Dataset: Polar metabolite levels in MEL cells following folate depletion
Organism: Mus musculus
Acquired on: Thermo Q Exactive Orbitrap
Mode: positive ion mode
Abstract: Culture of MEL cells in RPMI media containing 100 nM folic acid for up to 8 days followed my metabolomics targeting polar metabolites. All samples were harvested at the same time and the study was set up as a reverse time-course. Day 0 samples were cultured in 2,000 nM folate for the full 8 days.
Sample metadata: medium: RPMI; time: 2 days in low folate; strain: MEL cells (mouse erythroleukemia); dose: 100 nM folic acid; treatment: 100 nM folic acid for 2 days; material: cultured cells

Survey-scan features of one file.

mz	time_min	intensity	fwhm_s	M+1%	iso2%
132.061	9.08	8.2e5	11	-	-
343.152	9.08	6.8e5	11	17	-
83.060	9.08	6.0e5	9	-	-
320.114	9.08	5.7e5	12	-	-
230.095	9.08	5.4e5	14	-	-
194.084	9.08	4.9e5	23	-	-
760.583	9.08	3.5e5	16	-	-
427.389	9.08	2.3e5	7	-	-
90.078	9.08	2.2e5	9	-	-
158.081	9.08	2.1e5	9	-	-
399.186	9.08	1.4e5	11	-	-
390.115	9.08	1.4e5	5	-	-
532.383	9.08	1.3e5	5	-	-
364.117	9.08	1.3e5	11	-	-
319.118	9.08	1.1e5	5	-	-
495.075	9.10	7.2e4	9	-	-
696.141	9.12	7.1e5	36	-	-
399.250	9.12	3.7e5	27	-	-
309.129	9.12	2.8e5	11	-	-
335.094	9.12	2.8e5	9	-	-
89.107	9.12	2.2e5	16	-	-
123.040	9.12	1.8e5	14	-	-
328.186	9.12	1.6e5	9	-	-
364.702	9.12	1.5e5	5	29	-
273.253	9.12	1.4e5	17	-	-
308.065	9.12	1.3e5	9	-	-
333.085	9.12	1.2e5	14	-	-
386.052	9.12	1.2e5	5	-	-
323.108	9.12	1.1e5	7	-	-
331.001	9.12	1.1e5	9	-	-
429.158	9.12	9.8e4	5	-	-
406.131	9.12	8.8e4	5	-	-
352.320	9.12	7.0e4	5	-	-
398.109	9.14	2.9e5	10	22	-
391.101	9.14	2.8e5	8	-	-
500.177	9.14	2.5e5	8	-	-
307.026	9.14	1.9e5	10	-	-
469.070	9.14	1.7e5	12	-	-
407.075	9.14	1.5e5	8	-	-
353.120	9.14	1.3e5	14	-	-
320.090	9.15	7.2e5	16	16	-
232.042	9.15	5.8e5	11	-	-
377.202	9.15	4.7e5	9	19	-
214.032	9.15	4.4e5	11	-	-
370.051	9.15	3.6e5	11	16	-
378.150	9.15	3.1e5	11	30	-
206.048	9.15	3.1e5	9	-	-
234.076	9.15	2.9e5	14	-	-
119.089	9.15	2.5e5	25	-	-
195.122	9.15	2.5e5	20	-	-
383.115	9.15	2.5e5	6	-	-
157.074	9.15	2.0e5	11	-	-
200.164	9.15	2.0e5	14	-	-
414.084	9.15	1.7e5	7	-	-
342.072	9.15	1.5e5	8	-	-
297.092	9.15	1.4e5	8	-	-
289.114	9.15	1.4e5	9	-	-
277.198	9.15	1.2e5	16	-	-
301.074	9.15	1.1e5	11	-	-
306.029	9.15	1.1e5	7	-	-
460.240	9.15	9.3e4	7	-	-
324.216	9.15	9.2e4	5	-	-
472.239	9.15	9.1e4	9	-	-
458.167	9.15	8.4e4	7	-	-
370.197	9.15	8.4e4	5	-	-
281.174	9.15	8.0e4	5	-	-
313.175	9.15	7.9e4	7	-	-
435.057	9.15	7.6e4	9	-	-
482.404	9.15	7.2e4	9	-	-
386.026	9.15	7.1e4	7	-	-
350.326	9.15	7.1e4	9	-	-
284.079	9.17	3.3e5	18	-	-
423.731	9.17	8.6e4	14	-	-
436.341	9.17	8.5e4	14	-	-
254.994	9.17	7.2e4	7	-	-
237.108	9.19	8.9e5	14	-	-
190.107	9.19	4.5e5	27	-	-
184.181	9.19	4.0e5	23	-	-
386.146	9.19	3.4e5	15	-	-
694.126	9.19	2.9e5	11	-	-
172.116	9.19	2.7e5	25	-	-
88.076	9.19	2.6e5	27	-	-
210.196	9.19	2.6e5	16	-	-
261.108	9.19	2.4e5	12	-	-
746.603	9.19	2.4e5	14	-	-
298.096	9.19	2.4e5	10	-	-
258.219	9.19	2.2e5	9	-	-
284.196	9.19	2.1e5	11	-	-
72.081	9.19	1.9e5	20	-	-
158.996	9.19	1.8e5	14	-	-
708.078	9.19	1.6e5	11	-	-
426.047	9.19	1.5e5	8	-	-
350.120	9.19	1.4e5	18	-	-
229.198	9.19	1.3e5	11	-	-
125.071	9.19	1.3e5	9	-	-
438.378	9.19	1.2e5	7	-	-
254.069	9.19	1.1e5	11	-	-
339.263	9.19	1.0e5	9	-	-
145.049	9.19	9.5e4	9	-	-
467.054	9.19	9.0e4	7	-	-
417.039	9.19	8.0e4	14	-	-
106.086	9.19	7.9e4	9	-	-
364.135	9.19	7.8e4	8	-	-
300.201	9.19	7.8e4	7	-	-
515.188	9.19	7.6e4	5	-	-
344.206	9.21	9.7e4	9	-	-
465.105	9.21	8.0e4	11	-	-
136.061	9.23	8.7e5	14	-	-
235.634	9.23	6.9e5	11	-	-
209.076	9.23	6.3e5	23	-	-
97.991	9.23	4.6e5	27	-	-
172.133	9.23	3.1e5	30	-	-
128.107	9.23	3.1e5	23	-	-
158.154	9.23	2.5e5	11	-	-
441.566	9.23	1.8e5	6	-	-
470.260	9.23	1.8e5	14	33	-
278.032	9.23	1.8e5	18	-	-
420.331	9.23	1.6e5	14	-	-
384.548	9.23	1.5e5	7	-	-
383.399	9.23	1.3e5	16	-	-
431.383	9.23	1.1e5	9	-	-
384.149	9.23	8.7e4	11	-	-
344.227	9.23	8.7e4	7	-	-
529.062	9.23	8.6e4	7	-	-
334.065	9.23	8.6e4	7	-	-
473.198	9.23	7.1e4	7	-	-
407.177	9.23	7.1e4	9	-	-
460.269	9.23	6.9e4	14	-	-
524.057	9.25	2.3e5	9	-	-
253.103	9.25	1.5e5	12	-	-
374.130	9.27	6.8e5	10	20	-
330.139	9.27	5.6e5	19	-	-
428.036	9.27	4.1e5	11	20	-
189.123	9.27	3.4e5	14	-	-
768.088	9.27	2.7e5	9	-	-
675.606	9.27	2.2e5	11	-	-
162.076	9.27	2.1e5	14	-	-
358.163	9.27	2.0e5	14	-	-
387.152	9.27	1.7e5	14	-	-
702.070	9.27	1.7e5	11	-	-
233.113	9.27	1.5e5	16	-	-
424.570	9.27	1.2e5	5	-	-
288.118	9.27	1.2e5	7	-	-
295.102	9.27	1.1e5	7	-	-
279.118	9.27	1.1e5	9	-	-
286.103	9.27	1.0e5	11	-	-
297.058	9.27	8.0e4	7	-	-
330.263	9.27	7.6e4	7	-	-
311.124	9.27	7.6e4	7	-	-
402.209	9.27	7.0e4	7	-	-
437.187	9.27	6.9e4	9	-	-
382.115	9.29	1.5e5	9	-	-
130.044	9.31	8.6e5	9	-	-
147.124	9.31	8.1e5	18	-	-
298.039	9.31	6.1e5	8	-	-
214.986	9.31	6.0e5	9	-	-
147.028	9.31	5.9e5	9	-	-
265.111	9.31	5.9e5	8	-	-
73.901	9.31	5.3e5	14	-	-
333.563	9.31	5.0e5	11	-	-
276.195	9.31	4.9e5	22	-	-
147.136	9.31	4.1e5	9	-	-
147.062	9.31	3.9e5	14	-	-
442.127	9.31	3.8e5	8	17	-
309.048	9.31	3.4e5	10	-	-
385.171	9.31	3.0e5	20	-	-
130.043	9.31	2.7e5	18	-	-
110.027	9.31	2.6e5	14	-	-
272.171	9.31	2.1e5	13	-	-
304.161	9.31	2.0e5	9	-	-
244.165	9.31	2.0e5	16	-	-
395.049	9.31	2.0e5	7	-	-
406.114	9.31	1.8e5	19	-	-
130.099	9.31	1.8e5	9	-	-
151.048	9.31	1.8e5	9	-	-
415.042	9.31	1.8e5	14	-	-
252.144	9.31	1.6e5	9	-	-
296.043	9.31	1.6e5	11	-	-
393.290	9.31	1.6e5	7	-	-
182.165	9.31	1.5e5	16	-	-
367.149	9.31	1.5e5	12	-	-
265.139	9.31	1.4e5	7	-	-
256.175	9.31	1.3e5	5	-	-
462.181	9.31	1.1e5	16	-	-
272.053	9.31	1.1e5	9	-	-
358.979	9.31	1.1e5	9	-	-
389.166	9.31	1.0e5	7	-	-
468.389	9.31	1.0e5	7	-	-
400.243	9.31	9.6e4	7	-	-
342.165	9.31	8.8e4	7	-	-
290.268	9.31	8.7e4	9	-	-
526.430	9.31	8.4e4	11	-	-
280.162	9.31	8.4e4	7	-	-
352.320	9.31	8.4e4	7	-	-
537.166	9.31	8.3e4	11	-	-
365.086	9.31	8.0e4	9	-	-
331.029	9.31	7.6e4	7	-	-
335.063	9.31	7.4e4	11	-	-
416.373	9.31	7.2e4	5	-	-
263.002	9.32	9.9e4	7	-	-
102.055	9.34	8.8e5	20	-	-
256.012	9.34	5.1e5	8	-	-
147.065	9.34	4.8e5	14	-	-
202.180	9.34	4.7e5	29	-	-
560.078	9.34	4.1e5	18	-	-
281.061	9.34	2.7e5	9	7	-
283.067	9.34	2.5e5	16	-	-
293.145	9.34	2.3e5	5	-	-
420.318	9.34	1.7e5	25	-	-
185.032	9.34	1.7e5	14	-	-
537.087	9.34	1.5e5	7	-	-
399.345	9.34	1.2e5	7	-	-
331.141	9.34	1.0e5	7	-	-
539.054	9.34	7.7e4	7	-	-
515.257	9.34	7.2e4	7	-	-
132.054	9.38	8.1e5	16	-	-
171.076	9.38	4.7e5	16	-	-
848.131	9.38	3.9e5	14	-	-
675.105	9.38	3.9e5	14	-	-
439.551	9.38	3.3e5	10	41	-
527.567	9.38	2.8e5	11	51	-
170.096	9.38	2.0e5	34	-	-
199.180	9.38	1.7e5	27	-	-
433.331	9.38	1.6e5	7	-	-
390.096	9.38	1.4e5	7	-	-
261.156	9.38	1.3e5	7	-	-
506.130	9.38	1.1e5	9	-	-
311.269	9.38	1.1e5	7	-	-
311.123	9.38	9.7e4	7	-	-
456.060	9.38	8.6e4	7	-	-
389.177	9.40	2.3e5	14	10	-
394.078	9.42	4.7e5	16	21	-
130.057	9.42	4.6e5	14	-	-
507.126	9.42	3.9e5	9	10	-
351.055	9.42	2.6e5	10	33	-
191.066	9.42	2.6e5	27	-	-
233.914	9.42	2.1e5	11	-	-
336.064	9.42	1.3e5	5	-	-
318.024	9.42	1.1e5	9	-	-
279.093	9.42	1.0e5	7	-	-
342.139	9.42	1.0e5	5	-	-
531.560	9.42	1.0e5	9	-	-
417.068	9.42	8.7e4	7	-	-
412.090	9.42	8.6e4	7	-	-
277.102	9.42	8.2e4	7	-	-
362.076	9.42	8.1e4	11	-	-
309.129	9.42	8.1e4	7	-	-
210.061	9.46	7.6e5	27	-	-
133.055	9.46	6.8e5	9	-	-
126.022	9.46	6.6e5	14	-	-
113.023	9.46	6.1e5	23	-	-
255.016	9.46	6.1e5	16	-	-
483.109	9.46	5.9e5	11	26	-
131.047	9.46	5.0e5	18	-	-
222.097	9.46	4.6e5	14	-	-
399.012	9.46	4.3e5	17	9	-
377.028	9.46	3.2e5	23	-	-
373.037	9.46	3.2e5	14	-	-
344.065	9.46	3.0e5	13	-	-
446.186	9.46	2.6e5	12	-	-
566.041	9.46	2.2e5	11	-	-
300.645	9.46	2.1e5	8	-	-
253.065	9.46	2.0e5	9	-	-
297.084	9.46	2.0e5	17	-	-
365.104	9.46	1.9e5	10	-	-
430.064	9.46	1.9e5	16	-	-
112.050	9.46	1.9e5	11	-	-
345.126	9.46	1.7e5	7	-	-
389.011	9.46	1.6e5	7	-	-
431.562	9.46	1.6e5	11	-	-
436.062	9.46	1.3e5	7	-	-
393.082	9.46	1.2e5	14	-	-
536.165	9.46	1.1e5	36	-	-
258.072	9.46	1.0e5	9	-	-
396.987	9.46	1.0e5	7	-	-
295.113	9.46	8.5e4	9	-	-
461.015	9.46	8.2e4	7	-	-
405.993	9.46	8.1e4	9	-	-
366.065	9.46	7.9e4	5	-	-
451.158	9.46	7.3e4	11	-	-
276.998	9.48	5.8e5	17	-	-
323.144	9.50	7.9e5	11	22	-
233.077	9.50	7.1e5	14	-	-
207.061	9.50	4.7e5	25	-	-
177.031	9.50	4.4e5	9	-	-
344.052	9.50	4.3e5	8	45	-
85.028	9.50	4.3e5	25	-	-
133.102	9.50	3.8e5	9	-	-
237.006	9.50	3.7e5	14	-	-
365.129	9.50	3.7e5	8	-	-
435.019	9.50	3.0e5	15	5	-
743.083	9.50	2.8e5	20	-	-
144.065	9.50	2.5e5	14	-	-
132.077	9.50	2.4e5	7	-	-
416.067	9.50	2.3e5	10	-	-
545.091	9.50	2.2e5	8	-	-
553.062	9.50	2.2e5	14	-	-
377.039	9.50	2.0e5	6	-	-
97.028	9.50	2.0e5	16	-	-
405.143	9.50	1.9e5	14	-	-
272.043	9.50	1.7e5	12	-	-
360.149	9.50	1.7e5	11	-	-
304.113	9.50	1.6e5	10	-	-
313.143	9.50	1.3e5	7	-	-
423.110	9.50	1.1e5	11	-	-
376.539	9.50	1.1e5	11	-	-
350.121	9.50	1.1e5	9	-	-
394.352	9.50	1.0e5	5	-	-
442.088	9.50	9.0e4	9	-	-
396.113	9.50	8.8e4	7	-	-
396.027	9.50	8.5e4	11	-	-
268.103	9.50	8.0e4	7	-	-
379.068	9.50	7.7e4	7	-	-
407.119	9.50	7.6e4	7	-	-
292.972	9.50	7.4e4	9	-	-
282.221	9.50	6.9e4	7	-	-
456.208	9.51	1.1e5	14	-	-
345.068	9.51	7.7e4	7	-	-
403.093	9.51	7.3e4	9	-	-
382.042	9.53	6.1e5	16	-	-
190.071	9.53	4.4e5	11	-	-
231.097	9.53	3.1e5	18	-	-
361.171	9.53	2.7e5	12	27	-
255.058	9.53	2.7e5	8	-	-
70.029	9.53	2.6e5	9	-	-
412.138	9.53	2.5e5	9	-	-
102.128	9.53	2.3e5	16	-	-
317.078	9.53	2.1e5	9	-	-
347.039	9.53	1.9e5	9	38	-
335.102	9.53	1.8e5	7	-	-
279.686	9.53	1.8e5	9	-	-
331.061	9.53	1.8e5	9	-	-
276.155	9.53	1.1e5	5	-	-
303.061	9.53	1.0e5	5	-	-
387.069	9.53	9.7e4	8	-	-
323.017	9.53	8.9e4	9	-	-
344.206	9.53	8.5e4	5	-	-
279.118	9.53	8.3e4	5	-	-
527.080	9.53	8.0e4	9	-	-
479.034	9.53	8.0e4	5	-	-
365.011	9.53	7.0e4	9	-	-
507.093	9.53	6.8e4	5	-	-
364.558	9.55	9.8e4	9	-	-
492.112	9.57	6.1e5	15	-	-
266.087	9.57	5.1e5	12	-	-
376.040	9.57	3.1e5	23	-	-
115.039	9.57	2.0e5	11	-	-
374.041	9.57	1.3e5	14	-	-
285.069	9.57	1.3e5	7	-	-
411.032	9.57	1.1e5	5	-	-
395.140	9.57	1.1e5	7	-	-
398.016	9.57	9.9e4	11	-	-
292.643	9.57	7.0e4	5	-	-
360.060	9.61	8.1e5	26	-	-
111.008	9.61	4.2e5	27	-	-
364.056	9.61	3.5e5	17	-	-
263.087	9.61	3.0e5	8	-	-
450.104	9.61	1.6e5	9	-	-
491.189	9.61	1.1e5	5	-	-
326.107	9.63	3.3e5	10	-	-
551.073	9.65	9.0e5	20	23	-
200.076	9.65	8.5e5	11	-	-
291.064	9.65	6.6e5	10	-	-
76.020	9.65	6.6e5	14	-	-
142.032	9.65	4.6e5	9	-	-
290.079	9.65	3.1e5	12	-	-
250.093	9.65	3.0e5	7	-	-
206.066	9.65	1.7e5	14	-	-
77.022	9.68	6.7e5	14	-	-
162.076	9.68	6.1e5	14	-	-
482.107	9.68	4.3e5	10	-	-
282.081	9.68	3.6e5	6	-	-
132.102	9.68	3.3e5	14	-	-
292.141	9.68	3.3e5	11	-	-
506.092	9.68	2.2e5	11	-	-
264.107	9.68	1.5e5	11	-	-
384.114	9.70	9.1e5	11	18	-
307.908	9.70	4.7e5	9	-	-
522.070	9.72	8.5e5	9	27	-
308.152	9.72	6.5e5	5	-	-
312.090	9.72	3.1e5	10	-	-
519.178	9.72	2.7e5	10	-	-
333.076	9.72	2.4e5	7	-	-
345.077	9.72	2.0e5	9	-	-
346.037	9.72	1.9e5	7	-	-
370.004	9.72	1.3e5	9	-	-
110.057	9.76	7.0e5	9	-	-
523.146	9.76	6.0e5	9	28	-
256.012	9.76	4.6e5	10	-	-
307.942	9.76	4.0e5	11	-	-
529.108	9.76	1.4e5	14	-	-
362.038	9.78	5.8e5	8	-	-
332.068	9.78	3.3e5	18	-	-
398.052	9.78	1.0e5	9	-	-
433.203	9.78	8.0e4	7	-	-
493.090	9.80	5.9e5	7	8	-
184.050	9.80	5.0e5	9	-	-
538.071	9.80	4.1e5	7	-	-
401.150	9.80	3.8e5	19	-	-
309.128	9.80	3.4e5	12	-	-
